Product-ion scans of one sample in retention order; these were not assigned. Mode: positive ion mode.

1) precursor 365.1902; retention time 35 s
mass,Int.
151.0724,1.00
153.0881,0.11
165.0882,0.08
183.0987,0.45
195.0987,0.11
227.1242,0.06

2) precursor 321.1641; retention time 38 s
mass,Int.
139.0725,0.37
151.0725,1.00
153.0878,0.04
163.1112,0.04
183.0987,0.41
257.0444,0.34
257.0802,0.04
258.0056,0.06
275.0550,0.23
281.0216,0.08

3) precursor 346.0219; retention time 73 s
mass,Int.
102.0913,0.21
123.1164,0.05
346.0218,1.00

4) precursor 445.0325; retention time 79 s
mass,Int.
110.0599,0.16
134.0599,0.47
181.9896,0.15
205.9895,0.15
224.0001,1.00
242.0107,0.16
273.0316,0.33
296.0240,0.23
297.0312,0.51
315.0424,0.21

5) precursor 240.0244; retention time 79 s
mass,Int.
125.0596,0.05
142.0497,0.05
153.0908,0.12
154.0235,0.07
163.0864,0.06
181.0845,0.08
196.0342,0.17
198.1123,1.00
199.0963,0.08
199.1155,0.18

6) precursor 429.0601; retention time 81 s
mass,Int.
56.9651,0.32
184.0282,0.11
208.0278,0.43
214.1068,0.05
226.0384,1.00
226.0610,0.03
244.0483,0.06
249.0561,0.03
252.0179,0.05
341.0796,0.05

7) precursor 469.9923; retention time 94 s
mass,Int.
218.9724,0.04
345.9911,1.00
346.9950,0.13
364.0017,0.29
365.0098,0.04
407.9914,0.44
408.9964,0.05
469.9919,0.65

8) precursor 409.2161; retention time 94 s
mass,Int.
74.0963,0.09
151.0724,1.00
165.0878,0.22
183.0983,0.06
195.0986,0.34
197.1140,0.09
227.1247,0.31

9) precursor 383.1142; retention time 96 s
mass,Int.
139.0725,0.19
151.0723,0.41
259.0201,0.21
289.0314,0.81
291.0289,0.19
301.0308,1.00
302.0344,0.27
303.0292,0.18
319.0435,0.26
337.0720,0.36

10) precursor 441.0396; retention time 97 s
mass,Int.
102.0912,0.08
103.0615,0.04
317.0383,1.00
318.0426,0.10
335.0486,0.17
379.0379,0.24
441.0387,0.42

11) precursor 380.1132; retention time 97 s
mass,Int.
130.0652,0.06
178.0412,0.08
245.0238,0.08
257.0241,0.17
287.0343,0.81
288.0374,0.07
299.0343,1.00
300.0377,0.09
317.0448,0.20
335.0569,0.08

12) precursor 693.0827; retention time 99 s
mass,Int.
220.0568,0.03
223.7777,0.03
269.7976,0.03
357.0368,1.00
358.0400,0.18
359.0346,0.79
360.0388,0.06
413.9760,0.03
640.6698,0.03

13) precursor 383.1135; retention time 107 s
mass,Int.
151.0729,0.22
259.0213,0.28
289.0314,0.81
290.0347,0.22
301.0311,1.00
302.0353,0.27
303.0300,0.17
317.0446,0.19
319.0401,0.38
331.0418,0.17

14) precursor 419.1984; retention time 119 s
mass,Int.
161.0546,0.12
193.0813,0.03
205.0805,0.76
237.1063,0.16
249.1067,1.00
250.1099,0.04
419.1975,0.10

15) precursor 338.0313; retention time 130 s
mass,Int.
102.0913,0.08
155.0311,0.07
207.0100,0.14
223.0049,1.00
224.0081,0.05
240.9664,0.09
250.9997,0.20
269.0101,0.15
297.0050,0.24
315.0741,0.05

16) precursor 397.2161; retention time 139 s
mass,Int.
139.0724,0.22
141.0886,0.09
151.0725,0.56
153.0882,0.34
165.0881,0.55
181.0833,0.12
183.0988,0.39
195.0987,1.00
227.1250,0.27
333.1630,0.19

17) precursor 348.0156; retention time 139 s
mass,Int.
262.9997,0.07
264.9792,0.58
282.9897,0.24
284.9691,0.15
287.9946,0.08
289.9740,0.07
306.9895,0.27
307.9867,0.08
324.9999,1.00
348.0160,0.13

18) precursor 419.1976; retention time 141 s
mass,Int.
161.0543,0.10
205.0806,0.53
237.1069,0.13
249.1067,1.00
250.1098,0.07
327.1344,0.03
419.1994,0.13

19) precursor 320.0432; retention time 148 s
mass,Int.
84.9597,0.30
207.0326,0.53
221.0120,0.24
225.0432,0.48
231.0652,0.28
269.0331,1.00
274.0711,0.46
279.0157,0.25
287.0435,0.68
297.0269,0.42

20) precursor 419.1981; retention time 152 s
mass,Int.
161.0542,0.09
205.0805,0.20
237.1068,0.05
249.1067,1.00
250.1091,0.06
337.0728,0.04
419.2021,0.11

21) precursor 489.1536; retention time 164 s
mass,Int.
156.0330,0.05
236.0591,0.21
238.0747,0.26
254.0696,0.66
264.0537,0.14
282.0645,1.00
283.0659,0.05
300.0749,0.34
305.0800,0.10
489.1537,0.18

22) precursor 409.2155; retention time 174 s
mass,Int.
151.0724,0.22
153.0881,0.30
163.0723,0.03
165.0880,0.65
183.0987,0.27
195.0986,1.00
196.1022,0.04
227.1247,0.18
271.1509,0.04
409.2155,0.03

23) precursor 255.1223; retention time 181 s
mass,Int.
97.0647,0.32
123.0439,1.00
173.0958,0.31
191.1065,0.96
192.1002,0.20
209.1144,0.28
210.1120,0.42
219.1013,0.79
237.1110,0.53
255.1246,0.85

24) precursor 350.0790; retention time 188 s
mass,Int.
143.0939,0.09
211.9639,0.16
212.0703,0.28
268.0263,1.00
286.0368,0.52
304.0474,0.10
309.0527,0.61
327.0633,0.16
331.1075,0.09
350.0783,0.09

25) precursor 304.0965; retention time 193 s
mass,Int.
113.0595,0.15
219.0647,0.06
240.0535,0.15
243.0646,0.05
258.0643,1.00
259.0672,0.06
261.0752,0.04
276.0748,0.25
281.0802,0.11
287.0544,0.07

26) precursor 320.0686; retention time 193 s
mass,Int.
158.9736,0.07
206.0421,0.10
238.0147,0.06
256.0262,0.67
274.0369,0.71
275.0394,0.04
279.0421,1.00
280.0449,0.08
297.0526,0.21
320.0690,0.09

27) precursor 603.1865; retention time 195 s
mass,Int.
345.0163,0.04
360.0390,0.04
377.0422,0.05
378.0500,0.78
379.0530,0.08
420.0971,1.00
421.1003,0.11

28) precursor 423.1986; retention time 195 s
mass,Int.
256.0269,0.03
258.0645,0.05
261.0753,0.04
299.0342,0.07
301.0315,0.11
361.1977,0.11
387.2169,0.06
405.1870,0.64
406.1906,0.09
423.1952,1.00

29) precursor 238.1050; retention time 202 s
mass,Int.
164.1067,0.05
191.0701,0.18
192.0735,0.25
193.0480,0.04
193.0756,1.00
194.0782,0.12
197.0806,0.08
198.1122,0.22
219.0913,0.11
238.1043,0.38

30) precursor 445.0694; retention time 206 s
mass,Int.
296.0549,0.21
298.0738,0.11
310.0705,1.00
311.0753,0.18
342.0617,0.95
343.0652,0.11
344.0579,0.37
353.0760,0.72
399.0813,0.65
445.0689,0.14

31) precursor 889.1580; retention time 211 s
mass,Int.
217.0856,0.21
289.0151,0.20
290.0231,1.00
291.0266,0.22
504.0839,0.22
505.0934,0.23
523.1042,0.31
531.0734,0.60
536.0756,0.30
549.0834,0.91

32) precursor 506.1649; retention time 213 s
mass,Int.
139.0750,0.08
151.0725,0.09
167.0700,0.06
168.1016,0.10
184.0966,1.00
267.1699,0.34
268.1733,0.07
273.0753,0.10
295.1646,0.28
296.1678,0.07

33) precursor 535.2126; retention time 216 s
mass,Int.
151.0726,0.27
163.0726,0.11
255.0649,0.14
273.0755,1.00
274.0789,0.08
291.0866,0.07
303.0855,0.10
423.1408,0.09
467.1674,0.10
485.1776,0.13

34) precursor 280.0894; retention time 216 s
mass,Int.
205.0857,0.22
215.0699,0.16
217.0856,1.00
218.0889,0.25
219.0648,0.46
233.0805,0.33
243.0648,0.39
261.0753,0.89
262.0787,0.25
280.0893,0.22

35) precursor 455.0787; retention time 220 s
mass,Int.
259.0745,0.04
287.0698,1.00
288.0746,0.16
307.0594,0.05
315.0645,0.88
316.0713,0.46
317.0762,0.05
333.0750,0.16
437.0676,0.04
455.0791,0.04

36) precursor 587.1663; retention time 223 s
mass,Int.
136.0617,0.07
170.0482,0.25
171.0560,1.00
267.1313,0.06
281.0927,0.10
299.1030,0.54
300.1063,0.04
301.1187,0.21
569.1562,0.04
587.1657,0.54

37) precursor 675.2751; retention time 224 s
mass,Int.
341.1350,1.00
342.1385,0.10
357.1299,0.15

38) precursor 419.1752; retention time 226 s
mass,Int.
86.0963,0.01
273.0746,0.01
324.1011,0.01
345.0170,0.01
362.1044,0.21
363.1116,0.11
364.1150,0.01
378.0501,0.09
401.1989,0.03
419.1731,1.00

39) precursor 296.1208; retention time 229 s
mass,Int.
193.0492,0.31
203.1063,0.62
213.0907,0.20
217.0854,0.32
231.1012,0.42
241.0854,0.96
242.0887,0.27
259.0960,1.00
260.0995,0.29
277.1064,0.54

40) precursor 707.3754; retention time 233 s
mass,Int.
247.1665,0.26
248.1699,0.05
257.0804,0.08
275.0910,0.03
341.1351,0.05
342.1382,0.05
343.1486,0.03
387.2134,1.00
388.2170,0.25
389.2200,0.03

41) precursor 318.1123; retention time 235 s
mass,Int.
236.0579,0.04
254.0694,0.15
272.0802,1.00
273.0836,0.06
277.0853,0.03
290.0907,0.24
295.0960,0.13
301.1427,0.03

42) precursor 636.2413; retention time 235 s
mass,Int.
124.0392,0.05
180.1017,0.07
278.0498,0.17
439.1335,0.18
442.0843,0.09
456.1495,0.07
457.1442,0.80
458.1468,0.11
472.1311,0.03
636.2382,1.00

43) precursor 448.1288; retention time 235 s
mass,Int.
236.0890,0.12
278.9821,0.04
336.0035,0.25
345.0159,0.11
350.0551,0.05
374.0559,0.06
392.0658,1.00
393.0687,0.13
405.1625,0.08
448.1277,0.53

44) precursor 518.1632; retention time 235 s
mass,Int.
153.0907,0.06
181.0857,0.04
198.1123,1.00
199.1158,0.06
231.0650,0.07
303.0496,0.16

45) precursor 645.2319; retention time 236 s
mass,Int.
336.0033,0.16
345.0160,0.06
374.0552,0.05
392.0656,1.00
393.0684,0.09
448.1281,0.89
449.1312,0.10

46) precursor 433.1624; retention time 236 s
mass,Int.
198.1122,0.05
254.0694,0.15
272.0803,1.00
273.0813,0.08
290.0908,0.27
295.0963,0.09
392.0656,0.13
414.1921,0.08
415.1729,0.05
433.1666,0.89

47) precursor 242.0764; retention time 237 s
mass,Int.
96.0807,0.07
155.0961,0.02
187.0750,0.01
199.1157,0.07
200.1176,0.30
201.1202,0.04
213.0530,0.05
214.0612,0.02
215.0700,0.03
242.0763,1.00

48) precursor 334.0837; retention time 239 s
mass,Int.
158.9737,0.09
252.0305,0.07
270.0420,0.65
288.0525,0.66
289.0543,0.05
293.0578,1.00
294.0607,0.09
311.0683,0.20
317.1375,0.07
334.0844,0.11

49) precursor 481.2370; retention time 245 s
mass,Int.
197.0417,0.09
198.1123,0.16
369.2028,0.09
401.2292,0.18
431.2051,0.19
445.0928,0.07
463.1160,0.23
463.2302,0.70
464.2343,0.09
481.2422,1.00

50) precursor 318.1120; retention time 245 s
mass,Int.
236.0580,0.04
254.0694,0.14
272.0802,1.00
273.0836,0.06
277.0858,0.03
290.0907,0.27
295.0959,0.13

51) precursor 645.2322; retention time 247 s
mass,Int.
336.0031,0.17
345.0158,0.06
374.0552,0.05
392.0656,1.00
393.0684,0.10
448.1281,0.91
449.1311,0.12

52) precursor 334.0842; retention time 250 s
mass,Int.
158.9737,0.09
252.0305,0.07
270.0420,0.68
272.0914,0.09
288.0524,0.70
289.0552,0.06
293.0578,1.00
294.0607,0.10
311.0684,0.22
334.0838,0.15

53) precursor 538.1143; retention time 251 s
mass,Int.
178.0837,0.35
208.0401,0.29
209.0478,0.18
293.0414,0.05
310.0443,0.24
311.0520,0.31
425.0171,0.05
496.1031,1.00
497.1063,0.17
538.1138,0.17

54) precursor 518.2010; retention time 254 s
mass,Int.
153.0909,0.03
198.1123,0.41
217.0857,0.05
235.0965,0.04
243.0649,1.00
244.0683,0.08
261.0755,0.13
289.0707,0.05
303.0493,0.04
303.0857,0.05

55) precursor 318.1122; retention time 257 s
mass,Int.
186.0548,0.07
204.0648,0.09
205.0847,0.05
236.0577,0.04
254.0693,0.13
272.0800,1.00
273.0825,0.06
277.0860,0.04
290.0908,0.26
295.0961,0.17

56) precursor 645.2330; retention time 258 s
mass,Int.
336.0034,0.17
345.0162,0.07
374.0555,0.05
392.0656,1.00
393.0684,0.10
448.1282,0.89
449.1310,0.12

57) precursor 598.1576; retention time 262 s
mass,Int.
272.0815,0.31
273.0757,0.24
455.1113,0.31
459.1057,0.34
473.1233,0.35
483.1071,0.22
501.1175,0.37
579.1487,0.42
580.1531,0.26
581.1268,1.00

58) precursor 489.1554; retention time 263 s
mass,Int.
334.9951,0.04
336.0033,0.20
345.0160,0.10
350.0549,0.04
374.0555,0.05
391.0570,0.05
392.0655,1.00
393.0684,0.12
448.1281,0.79
449.1313,0.12

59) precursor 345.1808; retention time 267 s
mass,Int.
120.0806,0.91
145.1010,0.14
159.1165,0.08
187.1479,0.17
201.1635,0.13
254.1536,0.20
299.1747,0.53
300.1554,0.18
327.1952,0.13
345.1774,1.00

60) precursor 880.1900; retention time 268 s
mass,Int.
336.0033,0.15
345.0158,0.07
374.0553,0.04
392.0656,1.00
393.0685,0.10
448.1281,0.86
449.1313,0.11
508.0009,0.07
564.0632,0.07
683.0839,0.12

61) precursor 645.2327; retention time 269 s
mass,Int.
336.0032,0.16
345.0156,0.06
374.0553,0.04
392.0656,1.00
393.0683,0.10
448.1281,0.97
449.1311,0.10

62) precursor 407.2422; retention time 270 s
mass,Int.
109.1011,0.60
119.0854,0.22
123.0439,0.24
141.0545,0.21
147.1166,0.26
177.0882,0.24
189.1635,0.49
311.1997,0.32
329.2106,1.00
407.2462,0.58

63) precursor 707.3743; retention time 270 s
mass,Int.
247.1663,0.32
343.1506,0.03
387.2131,1.00
388.2166,0.13

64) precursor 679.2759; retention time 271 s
mass,Int.
161.0958,0.10
179.1064,0.40
237.0794,0.28
255.0901,0.15
319.1533,0.16
343.0262,0.12
359.1156,0.43
377.1263,1.00
400.1422,0.15
679.2764,0.52

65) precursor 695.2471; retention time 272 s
mass,Int.
267.0311,0.85
329.0826,0.17
356.0699,0.14
357.0767,0.19
375.0879,0.94
376.0912,0.14
393.0988,1.00
394.1018,0.16
416.1147,0.22
695.2484,0.75

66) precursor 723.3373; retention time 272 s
mass,Int.
237.0794,0.40
255.0900,0.21
343.1507,0.17
359.1157,0.49
377.1264,0.98
400.1421,0.18
403.2102,0.13
445.0685,0.13
583.2929,0.42
723.3395,1.00

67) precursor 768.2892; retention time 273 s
mass,Int.
307.0131,0.28
356.0698,0.37
374.0817,0.28
391.0704,0.64
392.0664,0.56
431.1382,0.36
437.2153,0.67
438.2178,0.46
448.1280,0.48
571.1852,1.00

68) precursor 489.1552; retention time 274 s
mass,Int.
74.0963,0.24
336.0034,0.19
345.0159,0.10
350.0549,0.04
374.0552,0.05
391.0575,0.05
392.0656,1.00
393.0684,0.12
448.1282,0.70
449.1312,0.11

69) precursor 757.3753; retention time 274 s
mass,Int.
203.1039,0.06
343.1508,0.22
401.1939,0.04
437.2149,1.00
438.2179,0.17

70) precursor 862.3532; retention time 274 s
mass,Int.
336.0033,0.13
345.0159,0.05
374.0552,0.04
392.0655,0.92
393.0683,0.10
448.1281,1.00
449.1311,0.12

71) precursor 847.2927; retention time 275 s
mass,Int.
199.1438,0.30
302.1495,0.28
312.1700,0.69
376.0485,0.33
378.0500,0.51
415.0586,0.48
415.2327,1.00
433.0691,0.86
433.1803,0.33
434.1148,0.80

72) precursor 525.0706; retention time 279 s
mass,Int.
346.9838,0.05
363.9868,0.13
364.9938,0.05
399.0032,0.05
412.9928,0.08
429.9973,0.04
468.0001,0.06
469.0081,0.65
470.0111,0.08
525.0709,1.00

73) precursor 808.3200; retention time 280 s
mass,Int.
121.1010,0.30
228.0592,0.17
307.0131,0.24
335.0082,0.14
391.0705,0.52
392.0720,0.31
414.1115,0.30
471.1693,0.17
611.2159,1.00
612.2190,0.22

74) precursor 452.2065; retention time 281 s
mass,Int.
120.0807,0.27
130.0650,0.24
133.1010,0.13
217.1220,0.18
218.0810,0.15
233.1168,0.29
246.0757,0.50
392.1487,0.32
434.1947,0.53
452.2018,1.00

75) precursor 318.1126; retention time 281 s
mass,Int.
147.0915,0.10
254.0692,0.13
257.0805,0.48
258.0839,0.16
272.0803,1.00
273.0836,0.06
277.0868,0.06
278.0474,0.19
290.0908,0.27
295.0959,0.22

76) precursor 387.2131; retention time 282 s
mass,Int.
163.0364,0.02
178.0836,0.23
246.1543,0.02
247.1665,0.66
248.1700,0.06
327.1668,0.04
345.1777,0.41
346.1807,0.05
387.2171,1.00

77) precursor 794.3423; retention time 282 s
mass,Int.
230.0748,0.29
258.0697,0.47
307.0130,0.27
370.1216,0.25
391.0703,0.51
392.0672,0.99
439.2305,0.21
448.1281,0.68
597.2374,1.00
598.2413,0.23

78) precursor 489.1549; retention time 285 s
mass,Int.
278.9818,0.03
336.0032,0.19
345.0158,0.09
350.0547,0.04
374.0552,0.06
391.0569,0.04
392.0653,1.00
393.0682,0.11
448.1279,0.68
449.1311,0.09

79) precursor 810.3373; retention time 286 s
mass,Int.
274.0646,0.24
276.0802,0.25
307.0134,0.25
391.0707,0.49
392.0685,0.40
398.1166,0.29
416.1273,0.74
448.1283,0.26
473.1850,0.58
613.2327,1.00

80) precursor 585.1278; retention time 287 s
mass,Int.
356.0698,0.36
388.0962,0.49
406.0936,0.28
431.1383,0.46
448.0832,1.00
451.0341,0.33
463.1067,0.85
481.1175,0.32
507.0968,0.24
525.1076,0.83

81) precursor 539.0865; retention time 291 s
mass,Int.
360.9996,0.03
378.0022,0.10
379.0095,0.04
413.0187,0.04
427.0068,0.04
465.0126,0.03
482.0160,0.05
483.0240,0.57
484.0266,0.08
539.0869,1.00

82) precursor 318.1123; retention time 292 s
mass,Int.
229.0491,0.05
254.0692,0.06
272.0802,0.42
285.0388,1.00
286.0423,0.61
287.0446,0.06
290.0909,0.10
295.0959,0.10

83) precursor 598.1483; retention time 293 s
mass,Int.
243.0649,0.45
271.0599,0.21
275.0549,0.16
293.0652,0.10
505.1057,1.00
506.1092,0.16
523.1164,0.84
524.1212,0.13
552.0580,0.10
563.1176,0.07

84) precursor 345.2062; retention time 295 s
mass,Int.
95.0490,0.61
123.0439,0.79
141.0545,0.66
145.1010,0.88
147.1166,0.97
159.1165,0.48
187.1479,0.57
287.1636,0.50
309.1843,0.51
327.1950,1.00

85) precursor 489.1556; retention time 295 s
mass,Int.
278.9818,0.03
336.0031,0.21
345.0158,0.10
350.0548,0.04
374.0550,0.06
391.0572,0.03
392.0653,1.00
393.0681,0.11
448.1278,0.66
449.1310,0.09

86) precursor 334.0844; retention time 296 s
mass,Int.
158.9736,0.09
252.0303,0.07
257.0804,0.54
270.0418,0.66
275.0912,0.09
288.0523,0.67
293.0576,1.00
294.0605,0.09
311.0682,0.20
334.0816,0.49

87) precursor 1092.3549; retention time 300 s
mass,Int.
336.0032,0.17
345.0159,0.07
374.0550,0.05
392.0654,1.00
393.0682,0.09
448.1279,0.96
449.1310,0.10

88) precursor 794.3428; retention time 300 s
mass,Int.
336.0033,0.15
345.0161,0.07
374.0560,0.04
391.0688,0.04
392.0656,1.00
393.0685,0.13
448.1281,0.92
449.1312,0.14

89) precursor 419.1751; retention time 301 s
mass,Int.
317.2073,0.01
324.1022,0.01
362.1043,0.05
363.1120,0.09
364.1156,0.01
373.1977,0.03
377.0797,0.01
401.1926,0.08
402.1961,0.01
419.1758,1.00

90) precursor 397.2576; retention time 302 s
mass,Int.
95.0854,0.72
119.0854,0.93
175.1479,0.68
185.1322,0.60
203.1428,0.91
221.1533,0.97
287.2001,0.92
361.2373,0.88
379.2477,0.79
397.2552,1.00

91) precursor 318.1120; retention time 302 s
mass,Int.
236.0583,0.04
254.0692,0.12
272.0802,1.00
273.0834,0.06
277.0862,0.06
285.0389,0.17
286.0420,0.07
290.0907,0.27
295.0959,0.24
318.1136,0.03

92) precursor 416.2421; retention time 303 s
mass,Int.
58.0653,0.35
84.0443,0.38
152.0340,0.60
173.1322,0.44
188.0550,1.00
210.1123,0.55
229.1946,0.34
370.2370,0.56
398.2315,0.51
416.2476,0.55

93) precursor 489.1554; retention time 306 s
mass,Int.
278.9819,0.03
334.9949,0.04
336.0031,0.21
345.0158,0.10
350.0549,0.04
374.0550,0.06
392.0653,1.00
393.0682,0.13
448.1279,0.71
449.1310,0.11

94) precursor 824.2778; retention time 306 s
mass,Int.
336.0033,0.14
345.0160,0.06
374.0551,0.04
392.0655,0.97
393.0683,0.12
448.1281,1.00
449.1312,0.15
523.1642,0.09
627.1695,0.05

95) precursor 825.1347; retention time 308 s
mass,Int.
336.0035,0.15
392.0656,0.96
393.0685,0.21
448.1282,1.00
449.1319,0.29
497.0778,0.15
556.0433,0.08
646.0386,0.13
763.1326,0.08
825.1326,0.25

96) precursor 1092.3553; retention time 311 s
mass,Int.
336.0032,0.17
345.0157,0.07
374.0551,0.04
392.0654,1.00
393.0683,0.09
448.1279,0.98
449.1310,0.11

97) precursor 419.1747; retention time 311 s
mass,Int.
289.1420,0.01
317.2079,0.01
324.1014,0.01
362.1042,0.06
363.1119,0.08
364.1153,0.01
377.0797,0.01
401.1952,0.01
419.1755,1.00

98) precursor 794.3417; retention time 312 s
mass,Int.
307.0132,0.44
335.0080,0.28
363.0753,0.13
391.0705,1.00
392.0688,0.40
409.0810,0.08
432.0970,0.16
448.1283,0.24
579.2267,0.81
580.2296,0.19

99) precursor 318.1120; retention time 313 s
mass,Int.
236.0582,0.04
254.0694,0.12
272.0804,1.00
273.0837,0.07
277.0868,0.07
290.0908,0.27
295.0961,0.27
313.1070,0.04
318.1125,0.05

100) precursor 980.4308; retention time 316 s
mass,Int.
326.0677,0.05
336.0033,0.13
392.0656,0.95
393.0686,0.10
448.1281,1.00
449.1310,0.13
605.2785,0.11
636.2961,0.08
679.3141,0.26
680.3175,0.05

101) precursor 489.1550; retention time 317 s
mass,Int.
278.9817,0.04
334.9949,0.04
336.0031,0.21
345.0157,0.10
350.0546,0.04
374.0550,0.06
392.0652,1.00
393.0681,0.12
448.1277,0.65
449.1308,0.10

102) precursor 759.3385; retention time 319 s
mass,Int.
259.0999,0.16
277.1106,0.39
295.1210,0.11
353.1416,0.06
399.1466,0.32
417.1575,1.00
418.1611,0.13
435.1679,0.06
440.1734,0.16
759.3383,0.59

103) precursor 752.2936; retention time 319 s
mass,Int.
392.0656,0.19
448.1281,0.16
526.1880,0.04
554.1826,0.19
555.1895,1.00
556.1927,0.19

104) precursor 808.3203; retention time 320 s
mass,Int.
121.1011,0.13
307.0131,0.20
335.0081,0.13
391.0706,0.37
392.0696,0.19
396.1009,0.29
414.1117,0.11
448.1283,0.12
611.2158,1.00
612.2188,0.26

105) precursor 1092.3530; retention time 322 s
mass,Int.
336.0031,0.17
345.0158,0.07
374.0552,0.05
392.0654,1.00
393.0682,0.10
448.1279,1.00
449.1309,0.12

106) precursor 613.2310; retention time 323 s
mass,Int.
276.0801,0.18
307.0131,0.73
335.0078,0.43
363.0752,0.18
391.0704,1.00
392.0758,0.26
398.1164,0.34
416.1271,0.57
473.1848,0.36
613.2311,0.85

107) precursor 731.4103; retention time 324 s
mass,Int.
163.0363,0.15
229.1560,0.17
245.1508,0.25
369.2029,0.66
370.2062,0.10
385.1977,1.00
386.2011,0.13

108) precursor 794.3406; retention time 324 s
mass,Int.
307.0132,0.40
335.0081,0.24
391.0706,0.90
392.0710,0.32
432.0968,0.13
448.1281,0.17
579.2268,0.20
597.2375,0.81
598.0548,1.00
598.2397,0.19

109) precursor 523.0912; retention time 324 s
mass,Int.
345.0048,0.04
362.0075,0.13
363.0145,0.05
397.0242,0.04
411.0140,0.08
428.0183,0.04
466.0211,0.05
467.0289,0.59
468.0318,0.08
523.0917,1.00

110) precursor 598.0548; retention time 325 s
mass,Int.
307.0131,0.08
335.0080,0.04
345.0048,0.02
363.0157,0.02
363.0753,0.02
391.0705,0.11
392.0757,0.04
555.0355,0.05
579.2261,0.02
598.0544,1.00

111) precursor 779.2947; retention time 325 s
mass,Int.
336.0032,0.15
345.0158,0.06
374.0551,0.04
391.0580,0.04
392.0655,1.00
393.0684,0.12
417.1343,0.05
448.1281,1.00
449.1312,0.16
489.1548,0.04

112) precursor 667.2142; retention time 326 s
mass,Int.
163.0237,0.16
336.0033,0.12
345.0155,0.05
374.0556,0.03
392.0656,0.91
393.0684,0.09
448.1281,1.00
449.1314,0.11
667.2139,0.12

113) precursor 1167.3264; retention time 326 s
mass,Int.
362.0071,0.04
411.0129,0.03
466.0209,0.04
467.0284,0.40
468.0311,0.06
523.0911,1.00
524.0940,0.16

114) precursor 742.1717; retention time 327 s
mass,Int.
265.0466,0.03
294.0494,1.00
295.0525,0.10
383.1820,0.04
448.1288,0.03
467.0287,0.29
468.0315,0.05
523.0916,0.95
524.0948,0.18

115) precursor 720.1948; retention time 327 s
mass,Int.
362.0073,0.05
392.0655,0.07
411.0128,0.03
448.1279,0.06
466.0206,0.04
467.0287,0.42
468.0316,0.07
523.0915,1.00
524.0945,0.19

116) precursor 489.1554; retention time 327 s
mass,Int.
278.9817,0.04
334.9950,0.04
336.0031,0.21
345.0157,0.10
350.0549,0.04
374.0550,0.06
392.0653,1.00
393.0682,0.13
448.1278,0.79
449.1309,0.13

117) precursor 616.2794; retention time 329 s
mass,Int.
362.1040,0.04
419.1749,1.00
420.1783,0.11

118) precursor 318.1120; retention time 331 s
mass,Int.
236.0581,0.03
254.0694,0.12
272.0802,1.00
273.0834,0.06
277.0869,0.05
290.0907,0.29
295.0960,0.27
313.1064,0.04
318.1124,0.05

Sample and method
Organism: Alternaria
MS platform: Q Exactive
Preparation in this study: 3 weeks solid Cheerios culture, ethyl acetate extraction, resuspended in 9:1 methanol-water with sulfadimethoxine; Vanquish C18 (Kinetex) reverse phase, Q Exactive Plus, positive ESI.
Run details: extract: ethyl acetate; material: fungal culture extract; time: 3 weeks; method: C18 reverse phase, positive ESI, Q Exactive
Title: Chemical and Genetic Fungal Diversity
